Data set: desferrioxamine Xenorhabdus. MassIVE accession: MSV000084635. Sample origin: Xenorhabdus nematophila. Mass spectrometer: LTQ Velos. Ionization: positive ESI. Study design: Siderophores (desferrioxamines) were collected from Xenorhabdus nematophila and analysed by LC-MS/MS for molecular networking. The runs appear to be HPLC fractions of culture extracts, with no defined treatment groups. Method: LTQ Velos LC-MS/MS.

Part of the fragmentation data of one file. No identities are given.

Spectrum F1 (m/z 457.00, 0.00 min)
• (439.1396 100)
• (421.1492 13)
• (393.1672 12)
• (326.1035 3)
• (308.0937 4)
• (280.0889 14)
• (247.0374 1)
• (231.0769 64)

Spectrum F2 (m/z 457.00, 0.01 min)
• (439.1382 100)
• (421.1486 13)
• (393.1694 12)
• (326.1109 3)
• (308.0905 4)
• (280.0891 14)
• (247.0380 1)
• (231.0788 65)

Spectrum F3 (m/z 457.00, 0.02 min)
• (439.1402 100)
• (421.1479 13)
• (393.1671 12)
• (326.1090 3)
• (308.0921 4)
• (280.0894 14)
• (247.0407 1)
• (231.0805 65)

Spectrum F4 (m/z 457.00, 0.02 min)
• (439.1401 100)
• (421.1484 14)
• (393.1665 12)
• (326.1090 3)
• (308.0941 4)
• (280.0902 14)
• (247.0401 1)
• (231.0811 65)

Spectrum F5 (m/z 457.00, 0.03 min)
• (439.1369 100)
• (421.1452 14)
• (393.1676 12)
• (326.1057 3)
• (308.0876 4)
• (280.0868 14)
• (247.0383 1)
• (231.0779 65)

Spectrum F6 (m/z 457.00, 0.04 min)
• (439.1366 100)
• (421.1451 14)
• (393.1717 12)
• (326.1056 3)
• (308.0933 4)
• (280.0857 14)
• (247.0388 1)
• (231.0784 65)

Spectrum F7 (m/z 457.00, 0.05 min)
• (439.1364 100)
• (421.1448 14)
• (393.1716 12)
• (326.1055 3)
• (308.0930 4)
• (280.0855 14)
• (247.0388 1)
• (231.0783 65)

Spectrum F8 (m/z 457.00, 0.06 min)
• (439.1349 100)
• (421.1440 14)
• (393.1704 12)
• (326.1022 3)
• (308.0899 4)
• (280.0848 14)
• (247.0367 1)
• (231.0780 65)

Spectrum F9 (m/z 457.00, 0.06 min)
• (439.1368 100)
• (421.1482 13)
• (393.1723 12)
• (326.1065 3)
• (308.0916 4)
• (280.0858 14)
• (247.0381 1)
• (231.0800 65)

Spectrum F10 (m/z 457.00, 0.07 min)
• (439.1368 100)
• (421.1482 13)
• (393.1723 12)
• (326.1065 3)
• (308.0916 4)
• (280.0858 14)
• (247.0381 1)
• (231.0800 65)

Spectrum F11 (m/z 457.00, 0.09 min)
• (439.1368 100)
• (421.1482 13)
• (393.1723 12)
• (326.1065 3)
• (308.0916 4)
• (280.0858 14)
• (247.0381 1)
• (231.0800 65)

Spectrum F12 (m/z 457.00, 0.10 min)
• (439.1368 100)
• (421.1482 13)
• (393.1723 12)
• (326.1065 3)
• (308.0916 4)
• (280.0858 14)
• (247.0381 1)
• (231.0800 65)
